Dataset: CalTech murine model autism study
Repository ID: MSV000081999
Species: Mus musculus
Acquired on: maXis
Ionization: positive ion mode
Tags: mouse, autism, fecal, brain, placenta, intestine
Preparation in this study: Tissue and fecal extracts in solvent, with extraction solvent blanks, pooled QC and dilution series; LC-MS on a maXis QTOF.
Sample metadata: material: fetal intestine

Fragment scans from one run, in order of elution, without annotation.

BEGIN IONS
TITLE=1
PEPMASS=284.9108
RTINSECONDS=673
165.0886 62
175.9019 71
186.8355 73
210.8894 56
220.8495 80
221.8814 100
228.8896 49
230.8928 76
233.9058 91
233.9429 76
238.8848 53
243.8845 73
247.2440 58
253.8982 56
261.9000 73
279.9097 64
282.8761 80
284.9073 53
END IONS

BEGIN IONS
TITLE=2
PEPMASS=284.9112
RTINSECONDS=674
107.0525 24
115.9640 38
116.9773 28
194.8694 27
212.8841 25
220.8716 31
226.0241 28
228.8940 40
233.8954 37
238.8795 36
240.8735 22
242.2854 36
243.8604 24
248.9125 23
261.8970 100
279.9088 48
281.9004 36
282.8228 26
END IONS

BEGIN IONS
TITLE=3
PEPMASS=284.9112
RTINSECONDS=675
92.9015 18
116.9638 27
228.8944 33
233.8847 20
241.8751 15
252.9032 17
253.9093 17
255.0750 25
258.8852 35
261.8918 100
262.8927 44
263.8915 30
265.2615 17
278.9228 16
279.9046 26
281.9028 17
283.1195 23
283.2773 35
END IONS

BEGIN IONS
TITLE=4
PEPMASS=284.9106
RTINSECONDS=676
102.0882 20
192.8730 31
210.8840 36
228.8902 15
230.8836 36
235.8934 15
236.9173 18
238.8784 34
242.2834 17
256.8932 54
258.9008 21
259.9030 16
261.8919 73
262.8678 17
262.8952 19
270.9204 23
279.9035 100
283.2742 29
END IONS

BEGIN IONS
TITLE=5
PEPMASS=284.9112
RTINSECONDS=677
84.0806 34
115.9673 39
175.1518 28
210.8845 70
228.8956 68
229.9040 35
230.8336 34
233.9004 31
234.8901 36
242.2842 28
243.2898 26
261.8985 100
262.8908 34
266.2863 44
279.9253 30
281.8974 43
283.1512 28
283.2824 38
END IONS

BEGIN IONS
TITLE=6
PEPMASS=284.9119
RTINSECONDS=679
115.0714 19
134.0901 25
210.8841 32
228.8934 23
229.8947 22
231.8709 19
233.9018 100
235.8973 22
246.9075 20
251.8993 30
256.8846 21
257.8956 20
261.8967 45
263.8902 20
279.9146 53
281.8862 34
283.2718 39
283.3067 20
END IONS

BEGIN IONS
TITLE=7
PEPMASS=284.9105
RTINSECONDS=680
115.9377 51
149.1328 57
208.8875 51
212.8861 57
213.1298 65
228.8990 76
230.8845 96
235.8931 100
242.2935 63
258.8897 86
261.8917 57
263.9000 88
266.1758 63
267.2675 63
279.9065 84
280.9114 73
283.1460 57
283.1619 61
END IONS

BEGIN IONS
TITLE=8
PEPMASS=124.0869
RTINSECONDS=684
116.9699 5
124.0859 100
END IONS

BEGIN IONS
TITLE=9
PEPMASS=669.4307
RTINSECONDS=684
81.0302 2
87.0450 7
115.0671 2
146.0886 2
203.1058 2
208.9039 2
242.2838 1
314.2310 2
316.2063 3
457.2852 2
475.3002 2
515.3165 2
593.3715 2
633.1724 2
647.4521 2
666.9534 15
667.4506 7
669.4297 100
END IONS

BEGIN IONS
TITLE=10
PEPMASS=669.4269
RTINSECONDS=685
81.0037 2
87.0439 11
88.0415 3
203.1360 2
258.1688 4
261.1489 2
270.1749 4
432.2995 3
534.1718 3
538.3298 3
602.9390 3
632.0353 3
646.9343 8
661.4604 3
666.9533 28
667.3893 3
667.4494 19
669.4309 100
END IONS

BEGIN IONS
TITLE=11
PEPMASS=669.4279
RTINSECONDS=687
87.0436 9
123.0530 2
145.0873 3
171.0184 3
200.1240 3
203.1361 3
229.1285 4
325.1070 3
341.1876 2
533.3318 3
565.7518 3
646.3777 2
647.4257 4
650.4210 3
666.7482 4
666.9534 19
667.4540 11
669.4288 100
END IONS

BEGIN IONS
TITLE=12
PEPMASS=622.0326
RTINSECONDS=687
81.0325 7
108.0592 5
157.1277 16
177.1180 9
206.1366 9
233.1798 8
261.7085 5
264.1894 5
309.9456 4
331.9565 6
478.9245 4
578.0591 5
588.3860 4
619.3243 6
619.3654 12
619.7947 5
620.3804 5
622.0283 100
END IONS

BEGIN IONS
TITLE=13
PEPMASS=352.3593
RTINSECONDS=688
98.1034 12
100.0746 25
146.0090 8
178.9907 10
180.0240 8
180.9141 11
216.9322 14
224.8788 7
256.2612 9
262.2288 10
263.0275 7
307.2255 11
307.8086 8
329.3175 8
330.9920 10
331.9223 8
335.3336 6
352.3602 100
END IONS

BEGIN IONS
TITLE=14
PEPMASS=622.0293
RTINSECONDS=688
81.0284 5
203.0936 6
215.1242 5
246.9168 6
265.9504 8
269.9305 6
282.2869 6
285.9522 6
289.9474 5
331.9507 6
332.8032 7
457.9880 6
477.9841 9
539.9507 6
573.3461 7
619.3181 5
619.3718 26
622.0320 100
END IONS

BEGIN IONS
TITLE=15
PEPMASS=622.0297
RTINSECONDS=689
99.0816 4
157.1252 7
158.1258 6
200.1173 5
233.1732 10
245.9368 4
264.2345 5
368.1838 6
391.9548 6
413.9673 5
455.9867 12
464.0681 5
470.7825 5
477.9944 11
540.0016 5
619.3593 8
620.3724 8
622.0286 100
END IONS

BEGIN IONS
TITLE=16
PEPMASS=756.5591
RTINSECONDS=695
124.9979 4
184.0734 100
185.0767 7
339.2944 3
756.5626 67
END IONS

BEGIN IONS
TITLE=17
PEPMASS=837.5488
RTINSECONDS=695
135.1168 9
184.0739 100
207.9974 6
266.2570 4
267.2600 5
283.0210 5
577.5183 36
578.5195 35
651.5377 6
652.5459 6
653.5522 17
655.5724 40
656.5653 18
790.5127 5
834.5342 11
834.5999 8
835.6636 7
837.5407 5
END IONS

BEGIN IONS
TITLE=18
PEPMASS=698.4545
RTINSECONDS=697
87.0446 22
124.9963 3
159.0697 2
184.0724 15
184.1467 2
200.1210 2
203.1295 2
229.1422 4
364.9666 2
533.3259 2
545.3571 2
675.4402 4
675.9471 2
676.4301 3
695.4845 2
695.9777 13
696.4756 24
698.4547 100
END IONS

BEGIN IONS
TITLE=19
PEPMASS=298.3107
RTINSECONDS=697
114.9797 3
209.8947 5
211.8758 4
216.1197 5
233.9012 13
251.9113 11
252.9036 3
256.9101 4
257.9246 3
268.8708 5
273.8287 3
277.8903 3
279.2353 5
281.3204 3
282.8279 3
293.1774 6
296.2875 5
298.3127 100
END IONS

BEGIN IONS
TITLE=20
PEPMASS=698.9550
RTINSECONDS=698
87.0436 9
149.0049 2
166.0621 2
184.0741 8
200.1208 2
229.1402 4
258.1679 4
259.1692 2
370.2501 2
647.4219 3
675.4633 3
675.9532 3
676.4632 2
695.9712 33
696.4147 3
696.4749 17
696.9709 14
698.9563 100
END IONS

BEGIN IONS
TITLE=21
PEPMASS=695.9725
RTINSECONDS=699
87.0314 8
87.0452 39
117.0910 9
162.9070 8
166.1267 10
184.0685 21
203.1312 12
261.1713 9
561.9413 9
621.2424 8
646.3826 9
646.4479 10
649.2370 10
661.4519 10
675.4617 11
693.5078 16
693.9993 10
695.9755 100
END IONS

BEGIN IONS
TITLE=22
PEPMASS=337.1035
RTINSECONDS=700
88.0781 16
121.0880 13
141.0529 13
179.0903 14
192.0918 17
199.0096 15
236.9153 11
242.8446 13
244.8756 12
256.9134 13
298.3173 11
300.8676 13
308.9001 13
327.9048 17
330.0648 7
335.1625 15
335.2193 16
337.1030 100
END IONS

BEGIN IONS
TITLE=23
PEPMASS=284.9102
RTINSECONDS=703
85.0683 43
98.0988 37
137.0921 34
192.8797 37
215.9392 36
233.8912 85
235.8917 69
246.9043 79
248.8808 43
256.8906 73
258.8827 36
261.8932 100
262.8961 66
263.9005 40
279.9014 94
280.9037 55
281.9008 72
283.2652 67
END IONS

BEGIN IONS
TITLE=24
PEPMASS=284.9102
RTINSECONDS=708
115.9682 39
184.9492 38
196.8798 51
215.9646 36
228.8719 38
228.8963 55
233.8978 73
234.0959 36
243.8868 28
250.8497 32
251.9113 100
261.9039 88
277.9175 28
278.9688 32
279.9068 86
281.9059 84
283.1113 31
283.1433 43
END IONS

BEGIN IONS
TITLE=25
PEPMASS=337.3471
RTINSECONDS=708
81.0701 6
85.1035 7
109.1007 5
111.1179 8
113.0576 5
113.1239 5
115.9672 5
124.1164 7
162.8991 6
184.1682 6
199.0297 7
201.8566 5
254.8372 5
267.2669 9
269.2808 7
300.7340 8
319.3332 10
337.3511 100
END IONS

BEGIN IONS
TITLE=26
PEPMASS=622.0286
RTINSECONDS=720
90.9756 6
183.1193 4
216.9893 4
218.0742 4
233.1793 4
247.9259 10
248.9173 4
262.1880 4
291.9365 5
296.1740 4
302.8266 4
475.9936 7
572.3397 4
603.2451 15
618.9155 4
619.3622 18
620.3586 9
622.0256 100
END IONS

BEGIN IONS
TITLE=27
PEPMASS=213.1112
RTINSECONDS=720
130.0897 14
205.9821 15
213.1090 100
END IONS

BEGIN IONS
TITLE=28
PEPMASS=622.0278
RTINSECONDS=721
241.9315 4
247.9370 5
289.9428 5
290.9275 7
295.9713 4
352.9472 4
393.9771 8
413.9859 4
444.1816 5
455.9271 5
531.0074 4
539.9988 6
558.0121 4
573.3638 6
619.3617 21
619.4155 12
620.3612 6
622.0275 100
END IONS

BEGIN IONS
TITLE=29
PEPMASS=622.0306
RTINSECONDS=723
157.1247 5
166.9855 5
190.9025 5
247.9358 4
271.8835 4
287.7884 4
349.9559 5
351.9650 9
391.9670 4
413.9849 4
477.9986 5
558.0184 7
573.3832 6
604.1997 4
619.3679 21
619.4168 4
620.4126 7
622.0289 100
END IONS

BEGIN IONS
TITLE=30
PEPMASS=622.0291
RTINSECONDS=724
82.9445 4
87.0421 5
208.9584 5
245.9366 6
278.2430 4
331.9481 5
334.2311 4
393.9743 6
456.9942 5
477.9850 6
540.0045 17
541.0298 6
550.3944 5
559.0173 5
618.4321 6
619.3718 29
620.3671 13
622.0317 100
END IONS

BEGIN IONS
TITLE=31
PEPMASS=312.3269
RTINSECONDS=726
97.1031 5
137.1337 6
147.0821 3
149.0647 10
189.9991 5
196.1774 6
273.1836 4
310.1325 4
310.2659 4
310.3142 4
312.3309 100
END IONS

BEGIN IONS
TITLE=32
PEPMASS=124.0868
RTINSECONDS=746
83.0619 5
124.0867 100
END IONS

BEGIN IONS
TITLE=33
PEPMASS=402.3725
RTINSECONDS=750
119.0864 8
129.0212 11
150.0941 20
184.0754 11
202.0727 9
233.9059 10
296.9833 9
314.9847 9
321.7868 10
352.8399 8
353.8320 12
355.1781 11
360.8470 9
378.0064 10
397.9564 9
400.2787 10
400.3300 9
402.3751 100
END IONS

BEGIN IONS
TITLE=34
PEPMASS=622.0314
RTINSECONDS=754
115.9670 5
190.9065 5
228.9088 8
242.1755 5
247.9336 6
299.0359 5
351.9587 7
359.2262 5
457.1301 5
540.0052 24
561.3262 5
563.0261 5
573.3608 10
575.8945 6
618.5934 5
619.3631 50
620.3698 19
622.0247 100
END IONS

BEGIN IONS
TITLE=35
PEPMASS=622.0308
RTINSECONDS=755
87.0443 7
248.9819 8
253.0096 7
269.9409 5
333.9437 6
393.9576 6
456.0136 6
473.2800 6
477.9846 6
515.3367 6
540.0072 11
573.3663 14
618.4142 6
619.3605 66
619.4644 7
620.3577 13
620.4275 8
622.0293 100
END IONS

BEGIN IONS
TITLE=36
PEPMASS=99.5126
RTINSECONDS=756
88.0080 25
97.0103 100
97.0937 8
98.0079 10
END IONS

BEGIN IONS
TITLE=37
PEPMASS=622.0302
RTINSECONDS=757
162.0509 4
179.0004 4
190.9007 10
191.9203 4
272.9335 5
384.7904 5
465.0027 4
475.9924 6
477.9815 6
539.9989 8
558.0153 5
573.3676 5
577.3911 4
618.6115 4
619.3727 38
620.2817 8
620.3760 14
622.0332 100
END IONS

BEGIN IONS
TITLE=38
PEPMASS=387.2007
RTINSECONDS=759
115.9652 7
155.0115 6
170.0526 7
190.8990 10
227.0789 8
232.1751 7
232.9061 6
244.2629 8
251.9122 7
253.8992 6
258.9079 9
339.3441 11
343.2050 7
345.8320 7
366.9768 8
368.2551 8
385.2704 18
387.2019 100
END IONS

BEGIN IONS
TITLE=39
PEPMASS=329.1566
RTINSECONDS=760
109.1272 17
117.9591 22
158.9717 8
162.9059 8
162.9955 8
222.8587 18
235.8996 31
245.8784 11
253.9094 12
263.8857 32
263.9724 9
271.9314 14
278.0215 10
280.9110 8
281.9104 25
289.1525 15
295.8854 11
329.1568 100
END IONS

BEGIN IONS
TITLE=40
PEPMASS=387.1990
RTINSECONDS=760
74.9369 6
80.9467 9
117.9819 5
163.1447 6
194.9484 6
207.1392 6
220.8546 5
283.1546 12
284.8237 10
309.1446 6
341.1944 8
347.1895 6
348.8760 6
365.7875 8
382.7799 7
385.2528 31
385.2900 24
387.1987 100
END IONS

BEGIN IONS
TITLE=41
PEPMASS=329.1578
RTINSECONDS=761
172.0758 7
194.8687 11
203.8654 6
205.8730 6
230.8904 7
235.8735 7
240.8735 6
244.9318 9
245.8872 9
253.7245 6
262.8362 9
262.8864 8
263.8910 13
281.9005 6
282.9082 11
286.9089 18
288.9131 6
329.1554 100
END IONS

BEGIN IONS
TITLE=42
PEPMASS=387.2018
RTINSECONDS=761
80.9454 7
115.0754 7
125.0041 8
162.0391 8
184.8922 14
210.9284 10
211.0929 8
228.8978 10
284.8159 16
339.3451 14
340.3453 9
342.7703 12
343.7712 8
353.2563 7
362.7653 11
385.2179 14
385.2795 12
387.1993 100
END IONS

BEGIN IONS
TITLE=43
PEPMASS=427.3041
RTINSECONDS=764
80.9461 5
90.9768 15
165.1276 7
195.1162 5
207.0297 5
211.1529 6
286.8236 8
317.2490 9
331.1857 5
341.1608 7
344.8080 6
363.8317 9
378.8053 8
383.7696 8
385.1938 6
425.2891 9
425.3488 10
427.3039 100
END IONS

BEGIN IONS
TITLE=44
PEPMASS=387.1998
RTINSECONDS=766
80.9477 16
97.1005 10
216.9275 8
218.8197 9
237.1470 11
269.9638 8
282.8197 9
306.7874 10
339.3496 16
340.3362 10
341.1902 27
342.7991 9
354.7999 12
366.9911 9
384.9934 15
385.2533 32
385.3624 11
387.1993 100
END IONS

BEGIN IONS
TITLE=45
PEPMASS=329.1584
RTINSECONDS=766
90.9758 16
117.9582 8
137.0636 9
211.8872 8
229.1078 8
234.9011 16
241.0838 9
244.8838 14
245.8842 21
263.8239 8
263.8914 18
271.1498 12
281.8926 13
286.9111 13
296.1784 10
327.3587 8
327.3997 9
329.1566 100
END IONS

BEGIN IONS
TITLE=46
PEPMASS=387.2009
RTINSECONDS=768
136.1267 7
149.0395 10
160.0346 7
184.8902 7
228.9430 7
239.8748 7
244.8922 7
245.8858 7
339.3531 9
340.3562 10
341.1918 11
342.7720 14
345.2245 9
358.7901 7
385.1611 10
385.2504 23
385.3089 12
387.1977 100
END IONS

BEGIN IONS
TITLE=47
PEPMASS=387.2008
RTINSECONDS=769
80.9478 9
140.9614 9
186.0338 10
191.0684 7
233.1374 7
326.9188 12
330.0650 7
339.3514 8
341.1906 8
342.1975 11
346.9987 8
354.7780 9
356.2814 8
360.1857 9
381.9375 11
384.2791 10
385.2609 63
387.1996 100
END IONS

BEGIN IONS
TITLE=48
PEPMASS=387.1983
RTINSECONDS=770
93.0718 7
115.9681 11
144.9801 10
180.8683 6
217.0564 8
218.9178 6
241.1593 6
265.2667 6
295.1880 7
339.3341 9
343.8661 14
352.0150 14
353.7857 10
360.8195 6
361.8215 10
365.9124 6
385.2570 29
387.1999 100
END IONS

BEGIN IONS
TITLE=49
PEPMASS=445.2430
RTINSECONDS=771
82.9440 12
128.9308 10
145.0153 9
183.0323 10
184.0704 12
199.9412 9
203.0208 16
228.9440 9
275.0983 10
299.1346 9
304.9856 10
339.1861 12
340.2867 10
341.1525 10
357.1865 12
443.2792 15
443.3263 28
445.2377 100
END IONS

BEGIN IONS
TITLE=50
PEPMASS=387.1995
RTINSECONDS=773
90.9781 7
150.9350 7
175.0262 7
184.0400 11
198.8858 7
216.9259 14
233.9001 10
281.0517 8
284.8177 7
329.1626 7
330.3365 9
341.1898 16
342.1943 7
342.7704 7
355.2891 9
385.1879 7
385.2603 53
387.2014 100
END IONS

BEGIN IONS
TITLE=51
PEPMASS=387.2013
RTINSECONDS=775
80.9373 27
80.9464 29
109.0686 35
127.9740 28
184.0805 33
184.8983 48
186.9777 22
283.1541 30
304.0500 30
309.2405 33
342.2207 27
351.1375 32
351.8270 26
379.8290 66
385.1938 22
385.2561 100
385.2978 51
385.3473 22
END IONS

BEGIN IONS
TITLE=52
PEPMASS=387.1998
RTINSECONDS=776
80.9468 15
117.9800 15
119.9763 12
125.0169 12
211.1332 10
222.9817 13
233.0299 10
290.0202 14
313.0518 10
339.1708 11
339.3457 11
341.1961 21
342.1892 18
355.7686 12
385.2560 56
385.2865 38
385.3513 24
387.1982 100
END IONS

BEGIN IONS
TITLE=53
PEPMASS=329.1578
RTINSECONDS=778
90.9760 13
117.9505 10
118.9683 9
141.0049 10
158.9674 10
162.9100 13
184.0063 12
212.8814 19
240.8842 22
262.9030 13
263.8962 24
281.9036 65
283.1597 10
286.9030 14
286.9653 11
327.1687 10
327.3442 15
329.1593 100
END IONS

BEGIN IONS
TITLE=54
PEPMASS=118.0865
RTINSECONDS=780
76.9317 13
118.0869 100
END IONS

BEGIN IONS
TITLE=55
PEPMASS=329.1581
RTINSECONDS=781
135.0073 10
183.1012 18
230.8963 10
240.8714 22
253.8999 16
263.8917 30
264.2069 10
264.8812 13
281.9045 80
282.2974 14
282.9075 16
284.8097 16
286.9077 26
304.9195 10
318.8603 11
327.2526 11
327.3799 12
329.1576 100
END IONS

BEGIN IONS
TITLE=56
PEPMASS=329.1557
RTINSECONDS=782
117.9526 33
133.9846 14
162.9076 18
213.8827 22
235.8943 20
244.8701 15
245.8809 24
263.8880 47
263.9813 15
265.8937 13
279.9069 20
280.9040 13
281.9002 53
282.8783 18
283.1517 13
283.8943 15
326.3858 14
329.1603 100
END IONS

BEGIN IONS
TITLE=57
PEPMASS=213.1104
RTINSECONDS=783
130.0857 15
133.9302 7
136.0618 6
153.0893 14
172.0538 6
189.9441 9
197.0819 8
213.1084 100
END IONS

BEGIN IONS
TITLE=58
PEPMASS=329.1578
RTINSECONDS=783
90.9720 14
162.9086 23
180.9164 17
213.0124 11
230.8912 17
232.8697 11
235.8979 19
239.8759 14
263.8630 10
263.8906 45
265.9042 14
269.0352 15
281.9024 51
286.9051 20
304.6827 12
305.9966 15
327.3842 17
329.1587 100
END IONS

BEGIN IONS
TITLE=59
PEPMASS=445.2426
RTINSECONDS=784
107.9689 14
109.0979 7
140.0725 7
143.0000 7
171.0292 6
185.8898 7
194.9979 8
195.0615 8
208.8771 6
344.7747 7
351.8146 7
380.1945 7
399.2381 11
412.8713 8
414.9308 7
431.2619 9
443.3361 32
445.2441 100
END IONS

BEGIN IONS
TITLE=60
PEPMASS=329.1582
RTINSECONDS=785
118.9632 10
138.1251 8
141.0824 11
153.1249 9
212.8891 21
230.8812 12
235.8941 17
236.8945 11
241.8733 11
262.8877 10
263.8874 24
265.8968 9
281.8973 42
286.3059 13
287.2833 9
310.3169 13
327.2672 15
329.1570 100
END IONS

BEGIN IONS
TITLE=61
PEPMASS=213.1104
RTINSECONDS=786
125.1330 9
137.0523 5
147.0390 7
158.9584 10
167.0410 8
170.1386 6
170.1958 8
186.1208 7
189.9791 11
213.1096 100
END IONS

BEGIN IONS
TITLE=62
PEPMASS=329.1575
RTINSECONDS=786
90.9761 8
137.0096 6
149.0599 6
163.0039 5
176.9605 6
191.8987 5
241.8817 5
245.8860 5
250.9942 5
263.8902 26
265.8940 6
270.2794 5
281.9030 15
283.9082 8
284.8200 8
284.8410 8
314.0757 5
329.1584 100
END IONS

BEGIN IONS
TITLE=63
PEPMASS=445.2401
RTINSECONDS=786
80.9492 7
85.0841 9
90.9748 7
107.9639 7
139.0481 7
160.9799 7
184.8916 7
185.0018 6
207.0706 8
221.1881 8
287.1503 9
290.8509 7
298.0017 6
357.2018 8
424.2784 7
437.9052 8
443.3271 40
445.2424 100
END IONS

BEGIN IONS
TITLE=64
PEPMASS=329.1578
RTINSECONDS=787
118.9701 30
164.1182 11
208.9158 17
229.0470 14
253.9046 19
261.9037 12
263.8922 63
280.9073 20
282.2793 13
283.9274 17
285.9166 20
287.0076 17
287.8562 12
293.8701 15
295.6875 14
327.1871 17
327.2117 13
329.1575 100
END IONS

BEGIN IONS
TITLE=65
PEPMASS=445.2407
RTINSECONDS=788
90.9753 8
117.0930 6
124.0848 7
169.0313 6
184.0772 10
188.1081 6
214.1619 10
257.0073 6
307.2327 9
341.1916 8
343.0289 9
357.2086 6
367.2034 7
390.1978 6
428.9895 6
443.1197 6
443.3345 19
445.2415 100
END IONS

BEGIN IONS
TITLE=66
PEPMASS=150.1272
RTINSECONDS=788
80.9502 5
116.9723 4
132.0989 6
135.1094 7
150.1297 100
END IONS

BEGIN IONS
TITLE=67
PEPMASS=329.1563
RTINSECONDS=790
97.1008 9
118.9697 9
180.9176 9
184.9886 8
191.1174 9
217.9072 10
245.8713 11
246.8731 10
261.8768 8
262.9002 11
263.8905 35
280.9103 11
281.9030 18
286.3189 11
286.9051 9
327.2045 13
327.2573 9
329.1590 100
END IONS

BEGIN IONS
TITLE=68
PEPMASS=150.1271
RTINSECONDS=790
133.0769 15
150.1287 100
END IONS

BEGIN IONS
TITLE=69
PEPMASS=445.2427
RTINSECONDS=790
84.0882 7
141.9833 5
183.1945 6
183.9761 4
216.9219 7
217.0716 7
221.1443 4
230.9639 6
267.2546 5
269.1118 4
298.9527 4
302.9765 4
325.8072 6
336.2445 5
370.1690 7
399.2524 6
443.3371 20
445.2398 100
END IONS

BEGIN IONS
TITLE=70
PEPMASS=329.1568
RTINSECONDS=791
90.9754 10
137.9164 13
144.0166 11
158.9589 17
162.9050 12
230.8870 11
245.8808 15
253.9043 11
257.8939 15
258.8887 11
263.8922 21
265.8889 26
277.9077 10
281.8972 15
286.9026 10
302.8238 10
327.1496 15
329.1532 100
END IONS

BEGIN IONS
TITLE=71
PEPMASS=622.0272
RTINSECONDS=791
87.0434 5
186.1224 8
190.9024 5
247.9293 5
284.8182 6
287.9501 6
311.9464 5
389.2457 6
412.0085 6
444.1292 5
476.0051 6
540.0106 6
573.3746 7
619.3644 66
620.3610 16
620.3849 13
620.4336 5
622.0279 100
END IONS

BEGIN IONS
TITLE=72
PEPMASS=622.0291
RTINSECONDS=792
115.0747 4
190.9009 10
210.9133 5
243.9414 6
247.8308 10
269.9368 5
286.9519 5
305.8731 6
413.9796 6
456.0031 7
477.9865 6
488.3094 5
540.0156 5
573.3610 6
603.9237 6
619.3665 65
620.3796 21
622.0287 100
END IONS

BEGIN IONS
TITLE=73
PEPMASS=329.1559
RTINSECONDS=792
118.9662 44
128.9652 17
206.8837 17
213.8821 19
229.8991 20
235.8905 19
245.8691 29
252.9135 19
258.8965 31
262.8932 44
263.8909 100
280.9053 24
281.9075 17
282.9052 19
286.9070 19
300.1748 18
306.9108 25
327.2303 28
END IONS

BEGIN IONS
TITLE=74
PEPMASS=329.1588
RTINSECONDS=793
119.9508 12
135.0029 9
162.9095 9
188.9107 15
194.0009 10
230.8867 13
232.9003 9
235.8973 22
238.8289 13
263.8907 44
265.8862 14
281.9050 40
282.8953 12
283.9014 9
304.6798 9
320.7610 14
325.8327 15
329.1566 100
END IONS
